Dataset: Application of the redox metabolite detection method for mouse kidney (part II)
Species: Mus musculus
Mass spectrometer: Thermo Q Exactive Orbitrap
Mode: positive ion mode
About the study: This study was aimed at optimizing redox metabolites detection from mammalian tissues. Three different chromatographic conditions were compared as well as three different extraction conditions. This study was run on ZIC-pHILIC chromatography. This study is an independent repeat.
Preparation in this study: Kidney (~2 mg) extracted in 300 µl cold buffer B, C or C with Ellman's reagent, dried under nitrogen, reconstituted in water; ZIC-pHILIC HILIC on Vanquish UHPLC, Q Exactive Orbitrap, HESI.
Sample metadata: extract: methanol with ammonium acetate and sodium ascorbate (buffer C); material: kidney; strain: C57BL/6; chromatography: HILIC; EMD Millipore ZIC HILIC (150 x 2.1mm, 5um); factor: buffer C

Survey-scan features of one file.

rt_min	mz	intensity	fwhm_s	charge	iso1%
6.58	289.175	2.5e5	18	-	-
6.58	466.203	2.0e5	19	-	-
6.58	343.161	1.9e5	27	-	-
6.58	423.027	1.4e5	15	-	-
6.58	371.129	1.4e5	19	-	-
6.58	192.033	1.3e5	22	-	-
6.58	487.179	1.3e5	19	-	-
6.58	214.180	1.1e5	92	-	-
6.58	297.070	1.1e5	27	-	-
6.58	391.126	9.1e4	10	-	-
6.58	144.138	9.1e4	39	-	-
6.58	175.108	8.8e4	12	-	-
6.58	417.029	8.3e4	7	-	-
6.60	112.050	8.7e5	21	-	-
6.60	159.076	6.6e5	19	-	-
6.60	508.276	4.1e5	18	-	-
6.60	284.197	3.7e5	47	-	-
6.60	144.065	3.2e5	33	-	-
6.60	275.160	3.0e5	21	-	-
6.60	168.065	2.6e5	24	-	-
6.60	488.395	2.5e5	139	-	-
6.60	322.187	2.4e5	27	-	-
6.60	265.014	2.3e5	13	-	-
6.60	339.264	2.1e5	110	-	-
6.60	126.055	1.8e5	46	-	-
6.60	430.108	1.7e5	12	-	-
6.60	286.995	1.6e5	15	-	-
6.60	348.070	1.5e5	24	-	-
6.60	228.134	1.5e5	25	-	-
6.60	224.992	1.4e5	15	-	-
6.60	306.094	1.4e5	19	-	-
6.60	290.099	1.4e5	12	-	-
6.60	325.160	1.3e5	24	-	-
6.60	488.185	1.2e5	19	-	-
6.60	310.071	1.1e5	9	-	-
6.60	143.082	1.0e5	22	-	-
6.60	395.048	1.0e5	9	-	-
6.60	476.198	9.5e4	22	-	-
6.60	312.992	8.7e4	9	-	-
6.60	304.300	7.4e4	25	-	-
6.63	141.066	4.7e5	19	-	-
6.63	118.083	2.1e5	9	-	-
6.63	231.000	2.1e5	16	-	-
6.63	198.087	1.9e5	19	-	-
6.63	838.165	1.9e5	19	1	28
6.63	216.080	1.9e5	22	-	-
6.63	465.169	1.6e5	16	-	-
6.63	162.112	1.5e5	30	-	-
6.63	188.055	1.5e5	34	-	-
6.63	289.212	1.4e5	16	-	-
6.63	275.123	1.2e5	19	-	-
6.63	111.055	1.2e5	18	-	-
6.63	174.112	9.3e4	19	-	-
6.63	363.072	7.5e4	10	-	-
6.63	307.059	7.1e4	12	-	-
6.65	406.182	1.9e5	27	-	-
6.65	782.569	1.4e5	76	-	-
6.65	279.064	1.4e5	22	-	-
6.65	214.071	9.7e4	28	-	-
6.65	380.241	9.4e4	25	-	-
6.65	257.113	8.6e4	12	-	-
6.65	433.109	8.6e4	39	-	-
6.65	204.080	8.0e4	18	-	-
6.65	377.132	7.5e4	7	-	-
6.65	141.091	7.2e4	53	-	-
6.68	318.166	3.7e5	16	-	-
6.68	261.054	1.9e5	39	-	-
6.68	481.153	1.4e5	16	-	-
6.68	340.186	9.3e4	15	-	-
6.70	224.113	6.0e5	25	-	-
6.70	174.998	5.1e5	21	-	-
6.70	229.154	4.5e5	19	1	13
6.70	516.426	3.7e5	142	-	-
6.70	158.154	2.9e5	105	-	-
6.70	451.007	2.9e5	19	-	-
6.70	544.457	2.5e5	99	-	-
6.70	256.129	2.3e5	22	-	-
6.70	311.164	2.1e5	124	1	25
6.70	269.113	1.7e5	33	-	-
6.70	245.161	1.6e5	18	-	-
6.70	187.071	1.4e5	24	-	-
6.70	365.065	1.4e5	16	-	-
6.70	247.042	1.3e5	16	-	-
6.70	167.081	1.2e5	27	-	-
6.70	195.061	1.2e5	33	-	-
6.70	301.046	1.1e5	21	-	-
6.70	352.124	1.1e5	21	-	-
6.70	299.100	1.1e5	33	-	-
6.70	310.059	9.2e4	18	-	-
6.70	75.026	8.5e4	15	-	-
6.70	317.111	8.4e4	16	-	-
6.70	205.118	8.3e4	7	-	-
6.70	264.053	7.8e4	10	-	-
6.70	270.064	7.8e4	27	-	-
6.70	231.134	7.5e4	16	-	-
6.70	457.182	7.2e4	12	-	-
6.70	374.106	7.0e4	10	-	-
6.73	190.107	6.7e5	155	1	10
6.73	267.058	3.4e5	21	-	-
6.73	404.153	2.9e5	15	-	-
6.73	245.076	2.3e5	21	-	-
6.73	246.094	1.8e5	18	-	-
6.73	269.081	1.2e5	33	-	-
6.73	358.124	1.2e5	37	-	-
6.73	340.972	1.1e5	19	-	-
6.73	230.113	9.2e4	28	-	-
6.73	416.373	7.4e4	28	-	-
6.73	340.148	7.2e4	7	-	-
6.75	220.118	2.0e5	21	-	-
6.75	425.213	9.4e4	16	-	-
6.75	466.981	9.0e4	16	-	-
6.78	209.059	1.5e5	24	-	-
6.78	271.074	1.5e5	16	-	-
6.78	292.175	1.1e5	28	-	-
6.78	306.118	8.5e4	10	-	-
6.80	282.119	8.9e5	21	-	-
6.80	187.108	3.5e5	24	-	-
6.80	182.048	3.5e5	18	-	-
6.80	283.127	2.3e5	15	-	-
6.80	389.031	2.0e5	15	-	-
6.80	146.045	1.9e5	43	-	-
6.80	308.124	1.7e5	15	-	-
6.80	294.181	1.2e5	15	-	-
6.80	382.171	1.1e5	19	-	-
6.80	360.201	9.6e4	21	-	-
6.80	479.090	9.0e4	9	-	-
6.82	224.103	8.3e5	21	1	11
6.82	205.064	5.0e5	22	-	-
6.82	146.027	4.9e5	45	-	-
6.82	197.004	2.6e5	18	-	-
6.82	319.222	1.7e5	15	-	-
6.82	325.064	1.5e5	16	-	-
6.82	184.108	1.4e5	33	-	-
6.82	367.143	1.2e5	21	-	-
6.82	213.084	1.1e5	16	-	-
6.82	352.143	9.4e4	10	-	-
6.82	319.186	8.9e4	18	-	-
6.82	158.027	8.2e4	36	-	-
6.82	227.139	8.1e4	9	-	-
6.82	347.054	7.0e4	15	-	-
6.85	204.134	8.0e5	18	1	12
6.85	631.123	7.2e5	12	1	24
6.85	175.023	5.1e5	15	-	-
6.85	282.083	5.0e5	16	-	-
6.85	303.082	3.9e5	16	-	-
6.85	217.082	3.2e5	21	-	-
6.85	198.098	2.3e5	15	-	-
6.85	190.012	2.0e5	15	-	-
6.85	735.573	1.9e5	95	-	-
6.85	387.103	1.6e5	37	-	-
6.85	259.074	1.5e5	16	-	-
6.85	160.133	1.0e5	40	-	-
6.85	174.059	1.0e5	18	-	-
6.85	189.123	9.6e4	24	-	-
6.85	180.069	8.6e4	13	-	-
6.85	190.997	8.3e4	6	-	-
6.85	162.099	8.3e4	65	-	-
6.85	250.086	7.6e4	15	-	-
6.85	759.572	7.3e4	47	-	-
6.87	188.128	5.4e5	22	-	-
6.87	244.111	3.8e5	21	-	-
6.87	195.038	2.0e5	22	-	-
6.87	289.025	2.0e5	16	-	-
6.87	216.030	1.9e5	21	-	-
6.87	357.213	1.1e5	25	-	-
6.87	358.186	9.1e4	19	-	-
6.87	249.108	8.3e4	34	-	-
6.87	435.100	8.2e4	12	-	-
6.87	187.058	7.8e4	16	-	-
6.87	211.011	7.3e4	15	-	-
6.87	310.139	7.2e4	18	-	-
6.90	127.050	9.1e5	19	-	-
6.90	280.150	6.1e5	22	-	-
6.90	185.165	1.6e5	33	-	-
6.90	412.983	1.5e5	16	-	-
6.90	258.078	1.2e5	19	-	-
6.90	392.288	8.9e4	62	-	-
6.92	170.083	4.0e5	21	-	-
6.92	351.008	1.7e5	13	-	-
6.92	200.122	1.3e5	19	-	-
6.92	296.067	1.3e5	25	-	-
6.92	358.197	1.1e5	45	-	-
6.92	312.041	1.0e5	13	-	-
6.92	198.112	7.1e4	21	-	-
6.95	180.113	4.5e5	24	-	-
6.95	198.974	4.0e5	19	-	-
6.95	200.068	2.0e5	19	-	-
6.95	244.118	8.3e4	30	-	-
6.97	292.114	2.3e5	19	-	-
6.97	125.035	7.6e4	16	-	-
7.00	176.992	7.4e5	19	-	-
7.00	175.071	7.1e5	18	-	-
7.00	160.097	6.4e5	19	-	-
7.00	172.037	6.0e5	16	-	-
7.00	217.118	3.2e5	42	-	-
7.00	336.092	1.8e5	18	-	-
7.00	103.050	1.6e5	22	-	-
7.00	98.984	1.5e5	22	-	-
7.00	190.082	1.4e5	18	-	-
7.00	81.045	1.1e5	10	-	-
